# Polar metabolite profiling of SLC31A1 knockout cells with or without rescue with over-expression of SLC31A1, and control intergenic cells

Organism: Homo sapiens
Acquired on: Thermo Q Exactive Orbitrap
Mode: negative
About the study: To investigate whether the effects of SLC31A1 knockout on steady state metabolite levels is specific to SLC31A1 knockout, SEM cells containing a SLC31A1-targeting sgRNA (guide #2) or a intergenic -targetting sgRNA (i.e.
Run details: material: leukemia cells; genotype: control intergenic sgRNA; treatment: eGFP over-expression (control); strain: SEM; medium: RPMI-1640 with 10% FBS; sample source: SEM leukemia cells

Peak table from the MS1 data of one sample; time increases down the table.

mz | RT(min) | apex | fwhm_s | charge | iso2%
140.012 | 10.66 | 1.2e6 | 11 | - | -
602.988 | 10.66 | 7.1e5 | 12 | 1 | -
100.040 | 10.66 | 5.5e5 | 22 | - | -
229.012 | 10.66 | 4.2e5 | 9 | - | -
169.008 | 10.66 | 4.1e5 | 62 | - | -
240.051 | 10.66 | 2.8e5 | 6 | - | -
394.987 | 10.66 | 2.8e5 | 21 | - | -
453.994 | 10.69 | 1.5e6 | 10 | - | -
156.960 | 10.69 | 6.8e5 | 11 | - | -
205.035 | 10.69 | 4.5e5 | 11 | - | -
220.046 | 10.69 | 3.5e5 | 12 | - | -
272.883 | 10.71 | 9.1e5 | 8 | - | -
480.983 | 10.71 | 5.3e5 | 14 | - | -
641.944 | 10.71 | 3.5e5 | 10 | 1 | 21
197.996 | 10.71 | 3.3e5 | 8 | - | -
309.046 | 10.71 | 2.7e5 | 5 | - | -
154.981 | 10.71 | 2.6e5 | 16 | - | -
302.052 | 10.73 | 5.4e5 | 14 | - | -
433.943 | 10.74 | 4.9e5 | 5 | - | -
502.952 | 10.74 | 3.9e5 | 11 | - | -
410.987 | 10.74 | 2.8e5 | 9 | - | -
449.938 | 10.76 | 3.9e5 | 8 | - | -
394.031 | 10.77 | 2.3e6 | 12 | - | -
103.004 | 10.77 | 1.5e6 | 13 | - | -
423.983 | 10.77 | 7.6e5 | 8 | 1 | -
572.977 | 10.77 | 7.3e5 | 10 | - | -
369.031 | 10.77 | 6.1e5 | 6 | 1 | -
88.988 | 10.77 | 5.7e5 | 11 | - | -
175.025 | 10.77 | 3.5e5 | 14 | - | -
261.109 | 10.79 | 2.7e5 | 8 | - | -
115.004 | 10.79 | 3.3e6 | 6 | - | -
142.944 | 10.79 | 2.8e6 | 27 | - | -
259.022 | 10.79 | 1.1e6 | 11 | - | -
100.934 | 10.79 | 1.0e6 | 26 | - | -
144.923 | 10.79 | 8.6e5 | 29 | - | -
274.935 | 10.79 | 6.7e5 | 19 | - | -
105.022 | 10.79 | 5.6e5 | 8 | - | -
316.937 | 10.79 | 5.4e5 | 13 | - | -
174.947 | 10.79 | 4.9e5 | 18 | - | -
204.944 | 10.79 | 3.9e5 | 22 | - | -
492.942 | 10.79 | 3.1e5 | 7 | - | -
143.944 | 10.79 | 3.0e5 | 24 | - | -
202.004 | 10.79 | 2.7e5 | 8 | - | -
112.015 | 10.79 | 2.7e5 | 61 | - | -
355.016 | 10.82 | 1.4e6 | 16 | - | -
203.000 | 10.82 | 9.4e5 | 19 | - | -
131.015 | 10.82 | 4.7e5 | 10 | - | -
437.036 | 10.82 | 2.7e5 | 8 | - | -
396.971 | 10.85 | 2.0e6 | 18 | 1 | 13
333.059 | 10.85 | 1.7e6 | 10 | - | -
78.959 | 10.85 | 1.2e6 | 18 | - | -
105.016 | 10.85 | 5.9e5 | 11 | - | -
376.997 | 10.85 | 5.7e5 | 10 | - | -
361.982 | 10.85 | 3.8e5 | 11 | - | -
296.963 | 10.85 | 2.9e5 | 9 | - | -
247.027 | 10.87 | 3.2e6 | 11 | 1 | -
347.002 | 10.87 | 2.4e6 | 11 | 1 | -
348.026 | 10.87 | 2.2e6 | 18 | - | -
219.031 | 10.87 | 1.7e6 | 14 | - | -
350.025 | 10.87 | 1.1e6 | 15 | 1 | -
268.916 | 10.87 | 1.1e6 | 11 | - | -
333.027 | 10.87 | 9.6e5 | 15 | - | -
305.032 | 10.87 | 7.4e5 | 11 | - | -
304.995 | 10.87 | 7.0e5 | 5 | - | -
409.043 | 10.87 | 5.8e5 | 4 | - | -
215.033 | 10.87 | 5.7e5 | 13 | - | -
276.025 | 10.87 | 5.4e5 | 7 | - | -
133.019 | 10.87 | 4.8e5 | 11 | - | -
218.035 | 10.87 | 4.7e5 | 11 | - | -
90.752 | 10.87 | 4.3e5 | 11 | - | -
274.872 | 10.87 | 2.8e5 | 11 | - | -
332.031 | 10.89 | 2.7e5 | 14 | - | -
196.895 | 10.90 | 2.3e6 | 18 | - | -
246.030 | 10.90 | 9.9e5 | 8 | - | -
198.986 | 10.90 | 9.3e5 | 18 | - | -
71.014 | 10.90 | 8.1e5 | 14 | - | -
201.038 | 10.90 | 8.0e5 | 10 | - | -
116.007 | 10.90 | 4.9e5 | 10 | - | -
131.016 | 10.90 | 4.1e5 | 8 | - | -
236.041 | 10.90 | 3.5e5 | 11 | - | -
208.993 | 10.90 | 3.4e5 | 21 | - | -
430.959 | 10.90 | 3.3e5 | 8 | - | -
363.184 | 10.90 | 3.3e5 | 6 | - | -
179.008 | 10.90 | 2.8e5 | 10 | - | -
278.927 | 10.90 | 2.8e5 | 14 | - | -
236.988 | 10.92 | 6.8e5 | 11 | - | -
278.981 | 10.92 | 3.8e5 | 11 | - | -
161.045 | 10.93 | 3.6e6 | 14 | - | -
274.025 | 10.93 | 1.2e6 | 8 | - | -
360.944 | 10.93 | 1.1e6 | 14 | - | -
358.956 | 10.93 | 1.0e6 | 15 | - | -
352.982 | 10.93 | 8.8e5 | 11 | 1 | -
232.939 | 10.93 | 7.3e5 | 18 | - | -
88.988 | 10.93 | 6.3e5 | 10 | - | -
125.024 | 10.93 | 5.5e5 | 16 | - | -
192.051 | 10.93 | 5.3e5 | 11 | - | -
293.069 | 10.93 | 4.9e5 | 8 | - | -
744.085 | 10.93 | 4.7e5 | 10 | - | -
221.012 | 10.93 | 4.6e5 | 11 | - | -
474.949 | 10.93 | 4.5e5 | 10 | - | -
193.035 | 10.93 | 3.8e5 | 24 | - | -
318.992 | 10.93 | 3.7e5 | 8 | - | -
564.963 | 10.93 | 3.4e5 | 11 | - | -
221.060 | 10.93 | 3.3e5 | 11 | - | -
159.030 | 10.93 | 2.8e5 | 13 | - | -
395.064 | 10.95 | 1.3e6 | 13 | 1 | -
443.031 | 10.95 | 5.1e5 | 8 | - | -
272.883 | 10.95 | 2.7e5 | 7 | - | -
170.993 | 10.95 | 2.9e6 | 13 | 1 | -
321.064 | 10.95 | 1.0e6 | 8 | - | -
422.039 | 10.95 | 9.2e5 | 10 | - | -
205.052 | 10.95 | 6.5e5 | 14 | - | -
375.938 | 10.95 | 6.0e5 | 14 | 1 | -
283.030 | 10.95 | 5.1e5 | 8 | - | -
170.939 | 10.95 | 4.3e5 | 40 | - | -
394.068 | 10.95 | 3.9e5 | 10 | - | -
421.043 | 10.95 | 3.9e5 | 8 | - | -
141.019 | 10.95 | 3.2e5 | 19 | - | -
357.959 | 10.95 | 3.1e5 | 14 | - | -
235.992 | 10.95 | 2.6e5 | 4 | - | -
445.054 | 10.97 | 1.1e6 | 13 | 1 | -
392.028 | 10.97 | 8.0e5 | 9 | - | -
280.978 | 10.98 | 1.7e6 | 20 | 1 | -
419.928 | 10.98 | 1.2e6 | 19 | 1 | -
290.020 | 10.98 | 1.0e6 | 13 | - | -
708.022 | 10.98 | 7.8e5 | 10 | - | -
105.023 | 10.98 | 6.4e5 | 10 | - | -
319.031 | 10.98 | 4.1e5 | 8 | - | -
154.996 | 10.98 | 3.6e5 | 29 | - | -
428.029 | 10.98 | 3.4e5 | 15 | - | -
136.892 | 10.98 | 2.8e5 | 11 | - | -
705.969 | 11.01 | 5.3e5 | 13 | - | -
221.030 | 11.01 | 4.7e5 | 22 | - | -
279.981 | 11.01 | 4.4e5 | 16 | - | -
351.075 | 11.01 | 3.0e5 | 6 | - | -
549.940 | 11.03 | 6.0e5 | 14 | 1 | 14
198.004 | 11.03 | 6.3e5 | 19 | - | -
625.933 | 11.03 | 5.8e5 | 11 | 1 | 25
259.926 | 11.03 | 4.4e5 | 10 | - | -
281.464 | 11.03 | 4.2e5 | 8 | - | -
565.956 | 11.03 | 3.7e5 | 10 | - | -
781.457 | 11.03 | 3.2e5 | 6 | - | -
513.974 | 11.03 | 2.7e5 | 16 | - | -
545.969 | 11.05 | 3.4e6 | 13 | 1 | 17
506.003 | 11.05 | 8.2e5 | 8 | - | -
506.027 | 11.05 | 6.1e5 | 10 | - | -
528.459 | 11.05 | 3.5e5 | 10 | - | -
516.974 | 11.06 | 2.6e6 | 10 | 2 | -
119.035 | 11.06 | 1.7e6 | 11 | - | -
264.473 | 11.06 | 1.6e6 | 10 | - | -
392.904 | 11.06 | 1.2e6 | 10 | - | -
289.034 | 11.06 | 8.1e5 | 11 | - | -
335.043 | 11.06 | 5.9e5 | 11 | - | -
149.009 | 11.06 | 5.2e5 | 11 | - | -
88.988 | 11.06 | 4.8e5 | 8 | - | -
158.925 | 11.06 | 3.0e5 | 14 | - | -
143.916 | 11.06 | 2.7e5 | 11 | - | -
563.935 | 11.08 | 5.2e5 | 11 | - | -
558.911 | 11.08 | 3.0e5 | 11 | - | -
237.025 | 11.09 | 3.3e6 | 10 | 1 | -
136.033 | 11.09 | 3.3e6 | 5 | - | -
134.047 | 11.09 | 1.8e6 | 32 | - | -
246.919 | 11.09 | 1.0e6 | 9 | - | -
289.937 | 11.09 | 6.9e5 | 7 | - | -
346.010 | 11.09 | 5.9e5 | 8 | - | -
353.053 | 11.09 | 4.5e5 | 10 | - | -
197.977 | 11.09 | 3.7e5 | 10 | - | -
217.035 | 11.09 | 3.2e5 | 10 | - | -
535.038 | 11.09 | 3.0e5 | 6 | - | -
364.020 | 11.09 | 2.8e5 | 6 | - | -
385.026 | 11.09 | 2.6e5 | 4 | - | -
449.938 | 11.10 | 9.8e5 | 10 | 1 | -
426.982 | 11.10 | 8.8e5 | 13 | - | -
561.908 | 11.10 | 5.1e5 | 13 | - | -
277.037 | 11.11 | 4.2e5 | 13 | - | -
390.955 | 11.11 | 4.1e5 | 9 | - | -
108.992 | 11.11 | 2.7e5 | 13 | - | -
161.009 | 11.14 | 3.7e6 | 13 | - | -
379.033 | 11.14 | 3.4e6 | 16 | 1 | 6
376.021 | 11.14 | 2.0e6 | 10 | - | -
479.949 | 11.14 | 1.2e6 | 28 | 1 | -
453.033 | 11.14 | 1.1e6 | 10 | - | -
282.020 | 11.14 | 7.4e5 | 10 | - | -
142.998 | 11.14 | 5.7e5 | 13 | - | -
249.042 | 11.14 | 4.1e5 | 24 | - | -
173.009 | 11.14 | 3.7e5 | 13 | - | -
179.020 | 11.14 | 3.6e5 | 21 | - | -
322.030 | 11.14 | 3.1e5 | 5 | - | -
433.943 | 11.14 | 2.8e5 | 6 | - | -
165.019 | 11.14 | 2.7e5 | 14 | - | -
402.995 | 11.16 | 1.9e6 | 12 | - | -
378.037 | 11.16 | 9.4e5 | 18 | - | -
295.067 | 11.16 | 3.1e5 | 21 | - | -
135.024 | 11.17 | 1.4e6 | 8 | - | -
735.981 | 11.17 | 1.1e6 | 13 | 1 | -
103.004 | 11.17 | 6.6e5 | 16 | - | -
406.031 | 11.17 | 5.7e5 | 8 | - | -
421.997 | 11.17 | 4.8e5 | 13 | - | -
392.985 | 11.17 | 4.3e5 | 8 | - | -
407.028 | 11.18 | 1.7e6 | 16 | 1 | -
